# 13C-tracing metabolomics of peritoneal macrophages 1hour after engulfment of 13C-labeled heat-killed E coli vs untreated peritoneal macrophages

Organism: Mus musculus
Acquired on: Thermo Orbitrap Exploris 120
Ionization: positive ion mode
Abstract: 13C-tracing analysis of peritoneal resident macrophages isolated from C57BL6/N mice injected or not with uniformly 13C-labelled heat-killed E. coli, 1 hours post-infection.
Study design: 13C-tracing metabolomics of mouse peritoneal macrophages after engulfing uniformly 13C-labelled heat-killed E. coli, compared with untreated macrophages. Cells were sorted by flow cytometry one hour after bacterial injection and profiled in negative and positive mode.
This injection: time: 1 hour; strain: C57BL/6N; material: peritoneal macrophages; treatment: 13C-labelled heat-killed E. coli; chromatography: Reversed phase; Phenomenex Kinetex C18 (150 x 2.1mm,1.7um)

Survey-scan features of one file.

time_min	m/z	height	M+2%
2.16	766.575	4.1e5	-
2.16	110.522	3.9e5	-
2.16	794.571	3.0e5	-
2.16	755.540	3.0e5	-
2.16	76.055	2.9e5	-
2.16	796.621	2.6e5	-
2.16	414.358	2.6e5	-
2.16	76.605	2.0e5	-
2.16	741.561	1.9e5	-
2.16	212.201	1.7e5	-
2.16	820.623	1.5e5	-
2.16	111.522	1.3e5	-
2.16	279.232	1.1e5	-
2.16	349.295	9.6e4	-
2.16	780.588	9.2e4	-
2.16	209.190	8.7e4	-
2.16	773.628	8.4e4	-
2.17	794.606	9.4e5	-
2.17	283.175	8.2e5	-
2.17	810.602	7.4e5	-
2.17	327.201	7.2e5	-
2.17	84.510	3.7e5	-
2.17	804.554	3.5e5	-
2.17	763.595	2.1e5	-
2.17	712.521	1.9e5	-
2.17	416.373	1.6e5	-
2.17	183.138	1.0e5	-
2.17	76.166	9.1e4	-
2.17	100.510	7.9e4	-
2.17	768.591	8.6e5	-
2.17	191.143	6.0e5	-
2.17	807.573	4.6e5	-
2.17	66.271	4.2e5	-
2.17	71.163	3.8e5	-
2.17	71.714	2.9e5	-
2.17	668.495	2.5e5	-
2.17	770.605	2.2e5	-
2.17	342.337	2.1e5	-
2.17	304.300	2.1e5	-
2.17	661.393	1.4e5	-
2.17	71.274	1.2e5	-
2.17	854.569	1.1e5	-
2.17	738.544	1.1e5	-
2.17	351.214	1.0e5	-
2.17	372.293	9.2e4	-
2.17	89.843	9.0e4	-
2.17	452.358	7.6e4	-
2.17	747.609	6.4e4	-
2.18	624.469	3.4e5	-
2.18	66.822	3.3e5	-
2.18	736.577	2.9e5	-
2.18	257.115	1.5e5	-
2.18	500.379	1.3e5	-
2.18	66.383	1.3e5	-
2.18	617.367	1.2e5	-
2.18	66.933	9.0e4	-
2.18	636.424	8.8e4	-
2.18	99.055	1.2e6	-
2.18	239.149	7.9e5	-
2.18	780.553	7.1e5	-
2.18	101.035	6.4e5	-
2.18	183.080	6.1e5	-
2.18	788.611	5.4e5	-
2.18	580.442	3.5e5	-
2.18	536.416	3.3e5	-
2.18	818.607	3.2e5	-
2.18	526.293	3.0e5	-
2.18	835.605	2.6e5	-
2.18	123.079	1.8e5	-
2.18	95.061	1.7e5	-
2.18	440.410	1.3e5	-
2.18	457.314	1.0e5	-
2.18	662.439	9.3e4	-
2.18	537.166	8.8e4	-
2.18	295.190	8.7e4	-
2.18	341.251	8.5e4	-
2.18	267.232	7.5e4	-
2.18	779.541	7.3e4	-
2.18	538.163	6.4e4	-
2.19	195.123	6.1e5	-
2.19	309.326	5.4e5	-
2.19	740.558	4.0e5	-
2.19	297.242	3.2e5	-
2.19	332.280	2.6e5	-
2.19	288.253	1.8e5	-
2.19	790.574	1.7e5	-
2.19	797.626	1.6e5	-
2.19	239.128	1.6e5	-
2.19	274.184	1.6e5	-
2.19	327.271	1.5e5	-
2.19	412.327	1.5e5	-
2.19	529.313	1.3e5	-
2.19	385.293	1.3e5	-
2.19	460.233	1.2e5	-
2.19	180.081	1.0e5	-
2.19	360.363	8.0e4	-
2.19	806.570	8.2e5	-
2.19	337.235	4.5e5	-
2.19	832.586	4.4e5	-
2.19	492.390	3.2e5	-
